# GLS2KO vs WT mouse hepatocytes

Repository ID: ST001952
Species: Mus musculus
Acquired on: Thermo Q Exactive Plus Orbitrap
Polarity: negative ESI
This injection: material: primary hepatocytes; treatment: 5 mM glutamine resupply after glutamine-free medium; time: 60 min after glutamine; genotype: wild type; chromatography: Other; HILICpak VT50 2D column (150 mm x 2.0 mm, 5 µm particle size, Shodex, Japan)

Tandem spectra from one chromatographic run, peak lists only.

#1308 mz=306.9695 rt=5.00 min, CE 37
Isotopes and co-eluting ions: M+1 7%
62.996 ... 14
70.997 ... 100
102.957 ... 22
112.057 ... 15
126.906 ... 19
199.192 ... 15

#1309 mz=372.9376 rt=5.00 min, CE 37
50.780 ... 6
52.252 ... 7
57.435 ... 6
61.517 ... 6
112.669 ... 8
117.114 ... 6
126.906 ... 100
143.991 ... 7

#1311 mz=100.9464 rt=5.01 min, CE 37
57.034 ... 1
71.669 ... 2
84.952 ... 5
100.947 ... 100

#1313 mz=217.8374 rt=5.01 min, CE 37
50.488 ... 3
70.599 ... 3
77.628 ... 4
126.905 ... 45
169.239 ... 3
182.480 ... 3
217.837 ... 100

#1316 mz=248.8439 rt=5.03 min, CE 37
98.949 ... 85
112.986 ... 100
126.905 ... 11
248.845 ... 11

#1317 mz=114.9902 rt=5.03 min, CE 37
50.486 ... 76
73.590 ... 89
74.617 ... 100
75.633 ... 92
83.343 ... 91

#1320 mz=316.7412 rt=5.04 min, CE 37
112.986 ... 100
126.905 ... 25
180.975 ... 2
316.741 ... 83

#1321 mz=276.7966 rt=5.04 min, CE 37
126.905 ... 100
276.800 ... 65

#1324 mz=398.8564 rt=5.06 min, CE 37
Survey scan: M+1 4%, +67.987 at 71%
69.794 ... 3
71.725 ... 13
82.276 ... 3
82.719 ... 3
84.132 ... 3
98.980 ... 3
126.905 ... 100
194.893 ... 40

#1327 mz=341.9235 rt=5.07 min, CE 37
53.087 ... 4
54.629 ... 3
71.655 ... 16
75.129 ... 4
76.556 ... 3
111.822 ... 3
126.905 ... 100
153.913 ... 4
178.373 ... 4
231.253 ... 4

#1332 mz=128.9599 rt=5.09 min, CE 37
52.597 ... 57
66.430 ... 56
67.906 ... 55
72.691 ... 100
87.256 ... 59
114.898 ... 55
122.951 ... 57

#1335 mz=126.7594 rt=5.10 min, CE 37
126.905 ... 100

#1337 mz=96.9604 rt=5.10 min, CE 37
52.518 ... 3
73.583 ... 3
96.960 ... 100

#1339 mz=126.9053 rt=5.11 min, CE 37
126.905 ... 100

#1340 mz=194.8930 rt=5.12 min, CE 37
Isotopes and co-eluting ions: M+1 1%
126.905 ... 100
194.893 ... 3

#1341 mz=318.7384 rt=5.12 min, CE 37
104.070 ... 5
126.906 ... 27
164.119 ... 4
213.220 ... 4
318.739 ... 100

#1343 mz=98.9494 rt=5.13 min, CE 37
70.999 ... 1
82.954 ... 4
98.949 ... 100

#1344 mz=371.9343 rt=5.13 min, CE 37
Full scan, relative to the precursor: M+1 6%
126.905 ... 100

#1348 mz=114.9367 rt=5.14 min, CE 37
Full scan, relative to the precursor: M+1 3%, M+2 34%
73.335 ... 2
74.165 ... 2
80.824 ... 2
83.335 ... 2
91.942 ... 2
103.684 ... 2
114.937 ... 100

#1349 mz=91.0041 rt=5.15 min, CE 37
51.848 ... 90
53.622 ... 91
65.117 ... 88
69.152 ... 100
70.635 ... 95

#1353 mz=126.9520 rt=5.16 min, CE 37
126.906 ... 100
127.050 ... 1

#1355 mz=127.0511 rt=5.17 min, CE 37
126.906 ... 100

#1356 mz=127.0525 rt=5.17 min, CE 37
126.905 ... 100
127.048 ... 1

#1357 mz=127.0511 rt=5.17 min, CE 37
126.905 ... 100
127.049 ... 1

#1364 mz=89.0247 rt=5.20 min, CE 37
52.502 ... 33
59.014 ... 32
71.367 ... 100
71.371 ... 60
79.536 ... 26
89.025 ... 57

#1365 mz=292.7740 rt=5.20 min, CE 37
81.114 ... 3
126.905 ... 100
213.245 ... 3
292.773 ... 28

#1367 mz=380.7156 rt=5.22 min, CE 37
126.906 ... 100
380.716 ... 9

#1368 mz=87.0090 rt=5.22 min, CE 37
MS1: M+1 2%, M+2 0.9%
66.279 ... 51
81.998 ... 70
87.009 ... 100

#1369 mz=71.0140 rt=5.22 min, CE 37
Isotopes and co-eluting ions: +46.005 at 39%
52.889 ... 70
59.984 ... 71
67.413 ... 71
71.014 ... 100

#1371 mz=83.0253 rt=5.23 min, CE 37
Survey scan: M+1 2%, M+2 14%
60.626 ... 5
63.382 ... 5
78.777 ... 5
83.025 ... 100

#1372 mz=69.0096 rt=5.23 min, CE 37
69.010 ... 100

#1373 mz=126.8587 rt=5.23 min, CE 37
126.906 ... 100

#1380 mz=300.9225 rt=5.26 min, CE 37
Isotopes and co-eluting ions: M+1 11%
60.685 ... 13
61.523 ... 16
72.762 ... 22
81.318 ... 18
126.906 ... 100
183.475 ... 13
242.847 ... 17

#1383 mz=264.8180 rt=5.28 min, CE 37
98.949 ... 3
112.986 ... 100
126.906 ... 3
196.037 ... 2

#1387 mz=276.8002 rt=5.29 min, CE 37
54.151 ... 19
71.669 ... 100
78.314 ... 19
186.932 ... 20

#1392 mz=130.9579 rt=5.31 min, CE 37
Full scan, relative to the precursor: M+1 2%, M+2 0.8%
50.833 ... 41
55.978 ... 44
71.343 ... 100
71.347 ... 81
76.726 ... 41
92.796 ... 47
98.336 ... 46
101.681 ... 46
121.295 ... 53

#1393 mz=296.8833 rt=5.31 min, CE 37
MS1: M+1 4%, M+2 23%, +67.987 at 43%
128.960 ... 100

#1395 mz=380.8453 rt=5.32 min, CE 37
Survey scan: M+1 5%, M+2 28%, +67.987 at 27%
71.026 ... 3
126.905 ... 35
128.960 ... 100

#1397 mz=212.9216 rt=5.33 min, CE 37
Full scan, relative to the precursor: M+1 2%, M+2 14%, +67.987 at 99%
51.722 ... 2
56.353 ... 2
93.198 ... 2
100.437 ... 2
110.229 ... 2
120.193 ... 2
126.906 ... 16
128.960 ... 100
135.688 ... 2

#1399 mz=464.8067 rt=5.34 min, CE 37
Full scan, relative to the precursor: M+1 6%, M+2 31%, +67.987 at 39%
128.960 ... 100
212.922 ... 4
